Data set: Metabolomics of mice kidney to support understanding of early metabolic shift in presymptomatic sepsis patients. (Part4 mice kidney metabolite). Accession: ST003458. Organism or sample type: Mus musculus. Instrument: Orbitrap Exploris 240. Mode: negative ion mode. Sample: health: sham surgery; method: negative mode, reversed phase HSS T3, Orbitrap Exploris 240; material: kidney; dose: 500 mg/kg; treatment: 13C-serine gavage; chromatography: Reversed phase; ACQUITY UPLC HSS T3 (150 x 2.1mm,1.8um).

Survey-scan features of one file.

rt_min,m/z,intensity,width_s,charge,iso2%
6.36,444.196,1.1e5,3,-,-
6.36,121.029,1.1e5,5,-,-
6.36,724.879,9.6e4,3,2,-
6.36,366.180,6.9e4,3,-,-
6.36,380.182,5.5e4,3,-,-
6.36,427.174,4.6e4,3,-,-
6.37,165.019,2.1e5,5,-,-
6.37,819.430,1.5e5,3,2,-
6.37,779.377,9.0e4,3,2,-
6.37,458.226,6.7e4,3,-,-
6.37,632.354,6.0e4,3,-,-
6.37,910.465,5.6e4,3,-,-
6.37,431.194,4.7e4,3,-,-
6.38,485.223,1.5e5,3,1,-
6.38,317.126,1.5e5,3,-,-
6.38,260.104,1.0e5,3,-,-
6.38,408.063,9.4e4,3,-,-
6.38,407.207,8.7e4,4,-,-
6.38,398.034,7.9e4,3,-,-
6.38,845.440,7.5e4,3,2,-
6.38,259.130,6.1e4,3,-,-
6.38,969.466,5.6e4,3,-,-
6.38,434.226,5.3e4,3,-,-
6.39,364.188,3.3e5,3,1,-
6.39,948.954,1.7e5,3,2,-
6.39,331.141,1.1e5,3,-,-
6.39,327.135,1.0e5,3,-,-
6.39,478.181,7.8e4,3,-,-
6.40,401.204,9.1e4,3,-,-
6.41,619.274,2.5e5,3,-,-
6.41,274.120,1.7e5,3,-,-
6.41,149.887,9.0e4,20,-,-
6.41,344.219,7.2e4,3,-,-
6.43,304.130,2.1e5,3,-,-
6.43,647.327,1.7e5,3,2,-
6.43,300.193,1.2e5,3,-,-
6.43,406.050,9.4e4,3,-,-
6.43,391.115,9.3e4,3,-,-
6.43,396.021,8.9e4,3,-,-
6.43,414.186,7.8e4,3,-,-
6.43,334.177,6.1e4,4,-,-
6.43,336.170,5.4e4,5,-,-
6.43,358.198,5.0e4,3,-,-
6.44,175.061,1.3e5,3,-,-
6.44,576.265,5.1e4,3,-,-
6.45,134.061,2.3e5,3,-,-
6.45,460.191,1.2e5,3,-,-
6.45,277.976,1.2e5,3,-,-
6.45,246.038,1.2e5,3,-,-
6.45,267.947,1.1e5,3,-,-
6.45,322.974,1.1e5,3,-,-
6.45,303.924,9.1e4,3,-,-
6.45,438.073,9.0e4,3,-,-
6.45,368.979,8.5e4,3,-,-
6.45,360.178,8.1e4,3,-,-
6.45,724.330,7.1e4,3,-,-
6.45,382.175,6.5e4,3,-,-
6.45,428.044,6.0e4,3,-,-
6.45,305.920,5.5e4,3,-,-
6.45,407.144,5.1e4,2,-,-
6.45,778.931,4.8e4,3,-,-
6.45,344.971,4.5e4,3,-,-
6.45,318.979,4.4e4,3,-,-
6.46,358.981,2.6e5,3,-,-
6.46,321.007,2.3e5,3,-,-
6.46,118.993,1.9e5,107,-,-
6.46,158.082,1.7e5,3,-,-
6.46,270.093,1.7e5,3,-,-
6.46,278.125,1.5e5,5,-,-
6.46,213.964,1.4e5,3,-,-
6.46,379.990,8.8e4,2,-,-
6.46,346.112,8.6e4,3,-,-
6.46,346.198,5.3e4,5,-,-
6.46,348.088,5.2e4,3,-,-
6.46,375.046,4.6e4,3,-,-
6.46,607.317,4.2e4,3,-,-
6.47,332.125,1.5e5,3,-,-
6.47,314.209,1.2e5,3,-,-
6.47,390.019,8.1e4,3,-,-
6.47,389.222,7.5e4,3,-,-
6.47,365.017,4.9e4,3,-,-
6.47,163.040,4.4e4,7,-,-
6.47,392.183,4.2e4,3,-,-
6.48,586.270,2.8e5,3,-,-
6.48,508.255,1.7e5,3,-,-
6.48,534.294,1.4e5,3,-,-
6.48,357.214,9.0e4,3,-,-
6.48,535.274,8.1e4,3,-,-
6.48,370.033,8.1e4,3,-,-
6.48,369.044,7.6e4,3,-,-
6.48,390.134,6.8e4,3,-,-
6.49,332.165,1.5e5,3,-,-
6.49,368.036,1.2e5,3,-,-
6.49,898.501,1.1e5,3,-,-
6.49,380.062,1.1e5,3,-,-
6.49,472.278,4.4e4,3,-,-
6.50,406.050,3.0e5,3,1,-
6.50,456.294,1.8e5,3,-,-
6.50,385.993,7.4e4,3,-,-
6.50,446.158,4.4e4,5,-,-
6.51,396.021,2.0e5,3,-,-
6.51,644.305,1.5e5,3,1,-
6.51,375.120,1.5e5,3,-,-
6.51,516.315,1.3e5,3,-,-
6.51,681.839,8.1e4,3,2,-
6.51,271.166,8.0e4,4,-,-
6.52,499.239,2.8e5,5,1,-
6.52,331.128,1.7e5,3,-,-
6.52,421.223,1.4e5,5,1,22
6.52,362.057,8.8e4,3,-,-
6.52,421.040,8.2e4,3,-,-
6.52,318.110,7.4e4,3,-,-
6.52,151.040,7.1e4,3,-,-
6.52,448.241,7.0e4,5,-,-
6.52,431.053,6.8e4,3,-,-
6.52,387.166,6.4e4,3,-,-
6.52,390.170,5.6e4,3,-,-
6.52,134.895,5.2e4,4,-,-
6.52,379.109,4.9e4,3,-,-
6.52,257.049,4.9e4,3,-,-
6.52,352.028,4.5e4,3,-,-
6.52,348.118,4.4e4,3,-,-
6.54,388.005,2.8e5,3,1,68
6.54,377.133,2.6e5,3,-,-
6.54,385.246,2.3e5,5,1,-
6.54,363.065,1.9e5,3,-,-
6.54,295.112,1.5e5,3,-,-
6.54,743.912,1.3e5,3,2,-
6.54,406.067,1.1e5,3,-,-
6.54,353.036,1.0e5,3,-,-
6.54,364.188,9.1e4,3,-,-
6.54,365.065,8.8e4,3,-,-
6.54,399.115,8.6e4,3,-,-
6.54,476.050,7.3e4,3,-,-
6.54,478.181,5.6e4,3,-,-
6.54,443.251,4.5e4,3,-,-
6.55,188.093,2.1e5,3,-,-
6.55,599.274,2.0e5,3,2,-
6.55,655.415,1.9e5,3,-,-
6.55,358.198,1.8e5,3,-,-
6.55,598.235,1.5e5,3,-,-
6.55,489.236,1.1e5,3,-,-
6.55,319.140,1.0e5,3,-,-
6.55,520.218,8.7e4,3,-,-
6.55,634.811,8.4e4,3,2,-
6.55,137.024,4.4e4,3,-,-
6.56,780.916,6.4e4,3,2,-
6.56,403.200,6.1e4,4,-,-
6.56,145.051,4.8e4,4,-,-
6.57,343.198,2.6e5,3,1,-
6.57,457.192,6.4e4,4,-,-
6.57,784.819,5.8e4,3,-,-
6.57,437.045,5.6e4,3,-,-
6.57,953.521,5.3e4,3,-,-
6.58,187.007,2.6e5,3,-,-
6.58,654.335,2.1e5,2,2,-
6.58,444.197,1.8e5,3,-,-
6.58,254.103,1.4e5,3,-,-
6.58,430.181,9.3e4,3,-,-
6.59,316.188,2.9e5,3,-,-
6.59,546.330,6.6e4,3,-,-
6.59,472.058,4.5e4,4,-,-
6.60,357.164,3.4e5,3,-,-
6.60,588.398,2.9e5,3,1,-
6.60,368.036,2.9e5,3,1,56
6.60,343.096,2.5e5,3,-,-
6.60,311.159,2.4e5,3,-,-
6.60,380.196,2.3e5,3,1,35
6.60,342.088,1.7e5,3,-,-
6.60,544.372,1.6e5,3,-,-
6.60,333.068,1.5e5,3,-,-
6.60,345.096,1.4e5,3,-,-
6.60,379.146,1.3e5,3,-,-
6.60,386.098,1.3e5,3,-,-
6.60,384.099,1.2e5,3,-,-
6.60,401.071,1.1e5,3,1,-
6.60,415.220,1.1e5,3,-,-
6.60,411.084,1.0e5,3,-,-
6.60,456.081,9.3e4,3,-,-
6.60,359.140,8.0e4,3,-,-
6.60,244.169,7.7e4,3,-,-
6.60,279.148,7.7e4,3,-,-
6.60,371.040,7.5e4,3,-,-
6.60,372.099,7.2e4,3,-,-
6.60,344.219,6.6e4,3,-,-
6.60,332.060,6.6e4,3,-,-
6.60,347.092,6.4e4,3,-,-
6.60,489.027,6.3e4,3,-,-
6.60,376.070,5.7e4,3,-,-
6.60,328.149,5.4e4,3,-,-
6.60,392.050,5.3e4,3,-,-
6.60,391.042,5.2e4,3,-,-
6.60,335.064,5.1e4,3,-,-
6.60,696.296,4.7e4,3,-,-
6.60,479.071,4.6e4,3,-,-
6.61,458.212,3.1e5,3,1,-
6.61,414.186,1.3e5,3,-,-
6.61,444.226,1.3e5,3,1,-
6.61,616.313,1.2e5,3,-,-
6.61,390.225,1.2e5,3,-,-
6.61,710.855,1.1e5,3,-,-
6.61,400.170,7.8e4,3,-,-
6.61,413.204,7.1e4,3,-,-
6.61,370.154,6.8e4,2,-,-
6.61,272.162,6.4e4,3,-,-
6.61,334.177,5.8e4,4,-,-
6.61,380.182,5.6e4,3,-,-
6.61,448.170,5.2e4,4,-,-
6.61,547.768,5.1e4,3,-,-
6.62,399.273,3.2e5,3,1,-
6.62,714.880,1.3e5,3,2,-
6.62,501.218,1.2e5,3,-,-
6.62,792.906,9.5e4,3,2,-
6.62,387.225,8.1e4,5,-,-
6.62,615.409,6.1e4,3,-,-
6.62,423.201,5.4e4,3,-,-
6.62,725.316,4.8e4,3,-,-
6.62,366.147,4.4e4,3,-,-
6.63,705.407,3.1e5,3,1,33
6.63,333.113,2.2e5,3,-,-
6.63,783.423,2.0e5,3,-,-
6.63,669.431,1.6e5,3,-,-
6.63,715.436,1.6e5,3,-,-
6.63,371.230,1.5e5,3,-,-
6.63,417.236,1.1e5,3,-,-
6.63,436.246,9.6e4,4,-,-
6.63,431.251,5.9e4,3,-,-
6.65,489.124,2.9e5,3,-,-
6.65,375.131,2.3e5,3,-,-
6.65,421.137,2.3e5,3,-,-
6.65,411.108,2.2e5,3,-,-
6.65,407.206,2.1e5,3,1,37
6.65,732.427,1.7e5,3,-,-
6.65,373.123,1.5e5,3,-,-
6.65,438.127,1.3e5,3,-,-
6.65,357.214,1.2e5,3,-,-
6.65,74.025,1.2e5,3,-,-
6.65,336.989,1.1e5,3,-,-
6.65,434.226,1.1e5,3,1,-
6.65,255.089,9.3e4,3,-,-
6.65,344.165,8.1e4,3,-,-
6.65,916.452,7.8e4,3,2,-
6.65,260.054,7.6e4,3,-,-
6.65,421.208,7.0e4,4,-,-
6.65,858.385,5.8e4,3,-,-
6.65,229.119,5.5e4,3,-,-
6.65,949.397,4.2e4,3,-,-
6.66,326.209,2.0e5,3,-,-
6.66,159.066,1.3e5,3,-,-
6.66,471.206,9.1e4,3,-,-
6.66,474.171,8.2e4,3,-,-
6.66,488.273,8.0e4,3,-,-
6.66,102.934,4.9e4,18,-,-
6.67,514.325,2.1e5,3,-,-
6.67,357.178,1.8e5,3,1,-
6.67,545.277,1.8e5,3,1,-
6.67,314.209,1.4e5,3,-,-
6.67,904.960,1.4e5,3,2,-
6.67,430.181,1.3e5,4,-,-
6.67,428.202,1.2e5,3,-,-
6.67,360.214,1.1e5,3,-,-
6.67,241.119,1.1e5,3,-,-
6.67,350.185,1.1e5,3,-,-
6.67,380.230,7.3e4,5,-,-
6.67,279.084,6.9e4,4,-,-
6.67,429.236,5.4e4,4,-,-
6.68,456.283,2.1e5,3,-,-
6.68,344.182,1.6e5,3,-,-
6.68,373.188,9.5e4,4,-,-
6.68,558.387,9.0e4,5,-,-
6.68,570.275,5.3e4,4,-,-
6.68,443.251,4.4e4,3,-,-
6.68,320.162,4.3e4,3,-,-
6.69,368.036,3.5e5,3,-,-
6.69,311.159,2.9e5,3,-,-
6.69,343.096,2.8e5,3,-,-
6.69,370.033,2.1e5,3,-,-
6.69,638.280,1.9e5,3,2,-
6.69,342.088,1.7e5,3,-,-
6.69,386.099,1.4e5,3,-,-
6.69,372.099,1.3e5,2,-,-
6.69,345.096,1.3e5,3,-,-
6.69,384.099,1.2e5,3,-,-
6.69,379.146,1.1e5,3,-,-
6.69,401.071,9.9e4,3,-,-
6.69,376.070,9.6e4,2,-,-
6.69,359.140,8.5e4,3,-,-
6.69,456.081,7.9e4,3,-,-
6.69,414.167,7.1e4,3,-,-
6.69,170.082,6.7e4,2,-,-
6.69,394.198,5.9e4,3,-,-
6.70,261.124,2.4e5,3,1,-
6.70,358.198,2.0e5,3,-,-
6.70,409.092,1.8e5,3,-,-
6.70,487.108,1.7e5,3,1,-
6.70,333.068,1.6e5,3,-,-
6.70,373.115,1.4e5,3,-,-
6.70,436.111,1.1e5,3,-,-
6.70,419.121,9.7e4,3,-,-
6.70,411.084,9.4e4,3,-,-
6.70,283.083,9.0e4,6,-,-
6.70,572.256,8.6e4,3,-,-
6.70,458.262,8.3e4,3,-,-
6.70,479.071,4.2e4,3,-,-
6.71,444.196,1.9e5,3,-,-
6.71,503.179,1.0e5,3,-,-
6.71,791.906,9.6e4,3,-,-
6.71,440.035,8.2e4,3,-,-
6.71,334.123,7.8e4,3,-,-
6.71,627.297,6.4e4,3,-,-
6.71,530.247,5.3e4,2,-,-
6.72,428.252,1.4e5,3,-,-
6.72,521.334,6.6e4,2,-,-
6.72,747.332,6.0e4,3,-,-
6.72,542.245,4.9e4,3,-,-
6.73,404.192,1.7e5,3,-,-
6.73,676.295,1.2e5,3,-,-
6.73,685.389,1.2e5,3,-,-
6.73,373.209,9.3e4,3,-,-
6.73,392.183,9.0e4,3,-,-
6.73,225.008,7.2e4,7,-,-
6.73,415.220,7.0e4,5,-,-
6.73,405.251,6.8e4,4,-,-
6.73,414.215,4.5e4,5,-,-
6.75,259.130,2.6e5,3,-,-
6.75,371.230,1.8e5,3,-,-
6.75,350.172,1.4e5,4,-,-
6.75,364.188,1.2e5,6,-,-
6.75,518.335,9.2e4,3,-,-
6.75,384.156,6.3e4,3,-,-
6.75,797.416,5.5e4,3,1,-
6.75,341.935,4.9e4,5,-,-
6.76,492.196,1.8e5,3,1,-
6.76,334.177,1.8e5,3,-,-
6.76,414.180,1.5e5,3,-,-
6.76,452.238,1.1e5,3,-,-
6.76,401.241,1.0e5,3,-,-
6.76,207.012,8.6e4,5,-,-
6.76,374.222,8.5e4,3,-,-
6.76,424.209,7.2e4,2,-,-
6.76,158.082,6.3e4,7,-,-
6.76,403.200,4.9e4,3,-,-
6.76,416.177,4.4e4,5,-,-
6.76,384.250,4.4e4,3,-,-
6.77,243.135,3.5e5,3,-,-
6.77,402.021,1.1e5,3,-,-
6.77,521.299,9.0e4,4,-,-
6.77,598.300,6.3e4,3,-,-
6.77,404.017,6.2e4,3,-,-
6.77,320.161,5.9e4,3,-,-
6.77,215.092,5.1e4,4,-,-
6.77,537.187,5.0e4,3,-,-
6.77,406.084,4.5e4,3,-,-
6.78,391.149,2.4e5,3,-,-
6.78,628.245,2.1e5,3,-,-
6.78,550.229,1.5e5,3,-,-
6.78,345.143,1.4e5,3,-,-
6.78,377.081,1.3e5,3,-,-
6.78,413.131,9.2e4,3,-,-
6.78,577.247,8.9e4,2,-,-
6.78,560.258,8.0e4,3,-,-
6.78,367.052,7.5e4,2,-,-
6.78,379.081,7.4e4,3,-,-
6.78,474.186,7.1e4,3,-,-
6.78,168.989,6.8e4,4,-,-
6.78,532.245,6.8e4,3,-,-
6.78,418.084,6.1e4,2,-,-
6.78,403.027,5.4e4,3,-,-
6.78,372.214,4.6e4,3,-,-
6.78,445.068,4.3e4,3,-,-
6.78,552.226,4.3e4,3,-,-
6.78,362.133,4.3e4,3,-,-
6.79,533.223,1.9e5,3,-,-
6.79,159.066,1.2e5,5,-,-
6.79,600.232,1.2e5,3,-,-
6.79,455.207,9.3e4,2,-,-
6.79,225.113,8.3e4,3,-,-
6.79,115.076,7.8e4,3,-,-
6.79,482.226,6.4e4,3,-,-
6.79,465.236,6.0e4,3,-,-
6.79,685.425,4.7e4,3,-,-
6.79,677.425,4.3e4,3,-,-
6.80,445.267,2.3e5,3,1,-
6.80,399.261,2.2e5,6,1,-
6.80,462.257,2.1e5,3,1,-
6.80,314.172,1.7e5,3,-,-
6.80,344.219,9.4e4,3,-,-
6.80,781.389,6.1e4,3,-,-
6.80,458.212,5.7e4,3,-,-
6.80,321.095,5.7e4,3,-,-
6.81,391.220,1.5e5,3,-,-
6.81,392.219,1.4e5,3,-,-
6.81,192.067,7.7e4,3,-,-
6.81,540.771,7.4e4,3,2,-
6.81,458.244,7.1e4,3,-,-
6.81,407.207,5.8e4,3,-,-
6.81,506.212,4.9e4,3,-,-
6.82,364.201,2.7e5,3,-,-
6.82,485.223,9.3e4,4,-,-
6.82,837.458,9.1e4,3,2,-
